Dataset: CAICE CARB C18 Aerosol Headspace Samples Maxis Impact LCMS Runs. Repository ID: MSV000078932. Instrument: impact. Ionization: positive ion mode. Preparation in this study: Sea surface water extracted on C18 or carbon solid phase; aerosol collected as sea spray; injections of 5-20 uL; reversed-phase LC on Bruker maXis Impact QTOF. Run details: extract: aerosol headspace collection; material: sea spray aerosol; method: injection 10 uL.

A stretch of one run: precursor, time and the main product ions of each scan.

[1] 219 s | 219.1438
mz = np.array([202.1426,201.1397,172.0987,171.0921,158.0832,145.0751,133.0715,132.0677,131.0599,119.0596])
intensity = np.array([95,699,103,155,96,267,134,999,452,107])

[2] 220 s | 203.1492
mz = np.array([185.0702,159.0882,158.0839,157.0762,145.0766,144.0661,133.0744,132.0679,131.0600,129.0442])
intensity = np.array([96,113,308,314,147,98,238,999,152,109])

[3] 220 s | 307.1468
mz = np.array([203.1178,190.1065,189.1034,160.0952,159.0922,145.0770,132.0596,131.0602,119.0598,104.0473])
intensity = np.array([44,57,454,106,999,61,47,745,47,54])

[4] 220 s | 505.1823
mz = np.array([357.1273,356.1213,355.1192,351.1261,338.1117,337.1065,316.0978,315.0867,313.1078,172.1003])
intensity = np.array([98,361,999,195,186,159,198,146,187,77])

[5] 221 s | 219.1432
mz = np.array([201.1400,172.0986,171.0907,158.0825,145.0744,133.0714,132.0678,131.0590,119.0582,118.0507])
intensity = np.array([667,100,126,129,344,150,999,435,105,180])

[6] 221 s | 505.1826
mz = np.array([449.1539,356.1210,355.1191,351.1230,338.1137,337.1089,316.0971,315.0858,313.1094,312.1032])
intensity = np.array([152,207,999,200,164,177,175,168,140,147])

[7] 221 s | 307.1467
mz = np.array([203.1208,189.0991,187.1209,173.1069,161.0643,159.0898,144.9987,136.0742,131.0602,97.0623])
intensity = np.array([321,493,213,221,192,999,180,219,614,180])

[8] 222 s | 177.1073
mz = np.array([175.1233,146.0829,145.0766,134.0980,133.0695,132.0674,131.0585,119.0582,103.0583,103.0377])
intensity = np.array([559,89,169,72,181,657,311,86,96,999])

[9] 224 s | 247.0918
mz = np.array([220.0872,147.0537,144.0562,130.0416,129.0440,123.0801,120.0594,119.0594,102.0306,92.0474])
intensity = np.array([504,149,89,136,999,82,105,860,86,93])

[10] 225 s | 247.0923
mz = np.array([229.1691,221.0897,220.0867,147.0546,144.0528,133.0737,130.0415,129.0443,119.0595,102.0324])
intensity = np.array([51,73,392,119,88,64,204,999,408,68])

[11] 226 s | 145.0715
mz = np.array([132.0672,131.0620,129.0422,128.0521,119.0597,118.0629,112.0581,104.0500,92.0483,83.0472])
intensity = np.array([999,154,216,144,191,379,144,273,280,141])

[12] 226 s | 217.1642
mz = np.array([173.1056,170.0453,160.1002,159.0924,146.0800,145.0761,132.9564,132.0685,98.9735])
intensity = np.array([22,21,40,38,119,999,34,34,21])

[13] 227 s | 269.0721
mz = np.array([251.1544,251.0999,250.0981,211.0847,170.0811,145.0765,132.0654,131.0600,121.0730,119.0595])
intensity = np.array([192,364,999,245,166,285,194,275,253,573])

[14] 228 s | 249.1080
mz = np.array([132.0636,131.0614,104.0484])
intensity = np.array([111,999,129])

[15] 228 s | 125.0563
mz = np.array([119.0556,118.0520,117.0436,105.0497,104.0482,91.0401])
intensity = np.array([121,999,54,37,206,123])

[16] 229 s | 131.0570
mz = np.array([131.0601,129.0457,118.0451,115.0502,104.0475,103.0312,102.0324,84.1188])
intensity = np.array([999,66,35,57,459,72,63,77])

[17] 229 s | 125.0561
mz = np.array([119.0559,118.0519,117.0439,105.0541,104.0477,92.0439,91.0402])
intensity = np.array([95,999,68,25,213,22,150])

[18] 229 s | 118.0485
mz = np.array([112.1022,110.0566,92.0695,92.0488])
intensity = np.array([442,566,619,999])

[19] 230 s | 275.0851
mz = np.array([273.1968,255.1146,247.0969,175.0491,159.0912,158.0793,157.0761,132.0662,131.0598,119.0613])
intensity = np.array([365,183,223,223,299,243,999,185,596,191])

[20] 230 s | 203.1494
mz = np.array([146.0824,145.0763,133.0720,132.0686,131.0601,119.0591])
intensity = np.array([61,330,94,999,252,63])

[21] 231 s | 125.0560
mz = np.array([118.0513,117.0381,110.0546,107.1038,105.0556,103.0796,102.0686,102.0412,92.0428,91.0427])
intensity = np.array([999,119,114,135,103,105,119,123,119,380])

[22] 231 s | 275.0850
mz = np.array([273.1956,247.0986,215.1564,175.0890,159.0913,157.0754,145.0768,132.0663,131.0605,119.0588])
intensity = np.array([410,337,294,376,270,999,638,278,504,401])

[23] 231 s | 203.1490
mz = np.array([185.1059,169.0769,159.0910,146.0811,145.0760,144.0660,133.0726,132.0678,131.0609,119.0599])
intensity = np.array([28,26,24,144,288,21,112,999,174,99])

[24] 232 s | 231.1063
mz = np.array([213.1008,185.1109,160.0929,159.0916,158.0837,143.0592,132.9563,131.0586,123.0816,119.0585])
intensity = np.array([342,621,360,999,414,301,406,396,335,741])

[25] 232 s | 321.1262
mz = np.array([276.0984,275.0948,248.1028,247.0977,203.1165,203.0838,173.1073,173.0705,131.0606,119.0596])
intensity = np.array([205,506,203,999,128,142,160,405,293,191])

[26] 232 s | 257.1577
mz = np.array([239.1594,197.1049,183.0885,150.9653,145.0775,142.9528,132.9585,132.0658,131.0611,119.0596])
intensity = np.array([581,384,489,376,581,444,686,999,691,686])

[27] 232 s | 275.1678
mz = np.array([273.1963,244.1528,243.1502,216.1587,215.1547,159.0895,145.0758,133.0729,132.0677,131.0592])
intensity = np.array([59,124,999,55,391,37,157,63,287,97])

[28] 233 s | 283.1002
mz = np.array([254.0980,253.0983,163.0516,145.0766,136.0479,135.0437,131.0608,119.0562,108.0504,107.0482])
intensity = np.array([32,119,34,49,65,999,52,34,78,226])

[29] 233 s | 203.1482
mz = np.array([185.1100,170.0368,159.0954,146.0788,145.0745,143.0748,133.0758,132.0676,131.0613,120.0652])
intensity = np.array([182,158,225,152,720,144,202,999,371,142])

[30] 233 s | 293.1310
mz = np.array([291.1629,248.1010,247.0987,220.0870,175.0881,145.0763,132.0647,131.0593,129.0447,119.0614])
intensity = np.array([90,170,999,49,64,255,47,266,67,46])

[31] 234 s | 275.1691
mz = np.array([244.1533,243.1504,216.1586,215.1553,159.0925,146.0821,145.0760,133.0726,132.0682,131.0602])
intensity = np.array([160,999,64,457,26,42,184,46,398,102])

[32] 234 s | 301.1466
mz = np.array([283.1829,273.1591,241.1685,216.1246,215.1190,183.0912,155.1077,145.0769,119.0584,97.0623])
intensity = np.array([227,999,162,386,435,194,224,166,336,514])

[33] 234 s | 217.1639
mz = np.array([199.0862,173.9609,172.0945,171.0917,169.0788,157.0761,146.0828,145.0758,143.0596,132.9580])
intensity = np.array([81,95,156,799,83,94,429,999,159,159])

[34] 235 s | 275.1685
mz = np.array([244.1530,243.1504,216.1567,215.1552,159.0908,146.0811,145.0758,133.0724,132.0681,131.0601])
intensity = np.array([159,999,77,463,34,48,205,65,372,109])

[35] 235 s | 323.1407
mz = np.array([205.0961,194.0066,189.0980,175.0854,146.0811,145.0748,132.0628,131.0596,119.0592,104.0473])
intensity = np.array([231,54,55,60,148,495,150,999,121,65])

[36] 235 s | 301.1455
mz = np.array([284.1503,283.1444,241.1336,226.1080,225.1030,223.1223,183.0909,165.0913,123.0801,119.0577])
intensity = np.array([276,952,279,398,999,304,215,521,191,168])

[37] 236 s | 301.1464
mz = np.array([284.1510,283.1449,241.1334,226.1091,225.1034,223.1241,197.1069,183.0927,165.0909,123.0796])
intensity = np.array([173,999,260,213,828,152,116,146,646,259])

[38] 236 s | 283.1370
mz = np.array([227.1533,225.0974,224.0845,165.0937,164.1063,159.0556,146.0813,145.0760,120.0505,119.0473])
intensity = np.array([191,273,200,331,210,202,191,387,189,999])

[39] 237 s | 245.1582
mz = np.array([229.1711,227.1557,169.0762,157.0754,146.0820,145.0756,133.0712,132.0671,131.0603,119.0598])
intensity = np.array([90,199,85,70,180,624,72,676,999,114])

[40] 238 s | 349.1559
mz = np.array([260.1023,259.0988,258.0886,231.1145,202.1061,201.1027,173.1061,132.0640,131.0603,104.0488])
intensity = np.array([175,769,64,148,61,262,144,85,999,94])

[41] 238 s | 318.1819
mz = np.array([276.0883,275.0919,259.1428,255.1684,247.0997,242.1405,201.0686,185.1062,145.0741,124.1107])
intensity = np.array([226,219,189,163,283,207,250,252,231,999])

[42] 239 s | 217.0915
mz = np.array([199.0880,173.1033,172.0988,171.0917,170.0845,158.0836,157.0742,145.0754,143.0603,132.9582])
intensity = np.array([255,109,344,999,138,334,173,79,151,117])

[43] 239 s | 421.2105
mz = np.array([304.1751,303.1704,286.1581,285.1599,274.1642,273.1608,256.1517,255.1506,132.0640,131.0604])
intensity = np.array([192,571,118,403,115,383,207,999,185,900])

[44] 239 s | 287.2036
mz = np.array([271.1809,267.1833,243.1852,229.1701,185.1115,171.0903,159.0921,146.0834,145.0757,132.0687])
intensity = np.array([165,232,130,337,137,327,523,652,999,178])

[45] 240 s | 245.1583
mz = np.array([227.1550,183.0945,175.0842,169.0768,158.0795,146.0814,145.0758,132.0677,131.0602,119.0591])
intensity = np.array([240,119,125,130,130,350,843,837,999,136])

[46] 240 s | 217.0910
mz = np.array([199.0868,173.1039,172.0995,171.0916,158.0837,157.0760,145.0764,143.0591,132.9570,132.0680])
intensity = np.array([336,185,310,999,376,235,197,226,368,482])

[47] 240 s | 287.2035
mz = np.array([272.1850,271.1815,267.1841,247.0987,229.1703,183.0887,159.0914,146.0834,145.0759,132.0655])
intensity = np.array([201,479,188,265,280,211,379,999,813,213])

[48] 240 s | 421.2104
mz = np.array([403.2151,304.1664,303.1705,285.1606,273.1593,256.1515,255.1496,145.0793,132.0669,131.0589])
intensity = np.array([230,146,566,310,368,355,664,170,187,999])

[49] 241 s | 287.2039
mz = np.array([271.2198,271.1806,257.1713,229.1697,184.1684,159.0913,147.0858,146.0839,145.0764,132.0673])
intensity = np.array([162,227,127,442,227,244,220,716,999,168])

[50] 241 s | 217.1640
mz = np.array([172.1003,171.0931,159.0923,145.0754,142.9522,133.0735,132.9590,132.0675,131.0620,114.9475])
intensity = np.array([162,147,239,668,215,460,217,999,230,175])

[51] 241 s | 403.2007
mz = np.array([385.2021,285.1626,273.1644,271.9344,269.1672,255.1527,167.1065,145.0761,132.0644,131.0590])
intensity = np.array([300,398,500,210,193,265,203,200,196,999])

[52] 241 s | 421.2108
mz = np.array([403.2121,303.1725,286.1646,285.1591,273.1580,267.1497,256.1524,255.1492,132.0620,131.0601])
intensity = np.array([282,539,143,290,317,202,227,999,130,881])

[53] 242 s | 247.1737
mz = np.array([245.1643,230.1733,229.1707,173.1067,159.0923,146.0813,145.0758,132.0676,131.0601,119.0602])
intensity = np.array([494,288,956,316,499,164,718,999,667,271])

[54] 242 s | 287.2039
mz = np.array([285.1946,258.1684,257.1646,229.1704,184.1697,160.0948,159.0926,146.0838,145.0756,132.0643])
intensity = np.array([286,253,999,301,202,222,260,897,579,221])

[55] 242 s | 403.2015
mz = np.array([285.1596,259.0984,255.1504,245.0997,227.1613,223.0975,207.1002,132.0661,131.0589,119.0593])
intensity = np.array([355,178,138,145,149,128,132,250,999,347])

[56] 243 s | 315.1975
mz = np.array([243.1124,242.1378,241.1338,226.1065,225.1021,211.0856,186.0774,185.1075,185.0714,119.0604])
intensity = np.array([89,272,999,41,174,36,44,34,222,35])

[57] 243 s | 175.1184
mz = np.array([173.1082,159.0897,158.0859,157.0724,145.0765,133.0726,132.0674,131.0589,119.0591,98.9757])
intensity = np.array([227,132,227,181,274,155,999,345,190,136])

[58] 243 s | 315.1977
mz = np.array([297.2009,243.1133,242.1358,241.1343,226.1065,225.1032,186.0748,185.0714,169.0785,145.0767])
intensity = np.array([34,64,227,999,58,226,44,179,32,48])

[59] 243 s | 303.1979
mz = np.array([286.2002,285.1971,258.2063,257.2014,255.1896,187.1231,173.1065,145.0762,132.0670,131.0599])
intensity = np.array([112,283,205,999,139,128,125,115,122,158])

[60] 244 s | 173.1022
mz = np.array([171.0878,159.0962,158.0834,157.0742,146.0831,145.0742,133.0737,132.0681,131.0597,128.0648])
intensity = np.array([92,102,401,267,137,186,125,999,295,92])
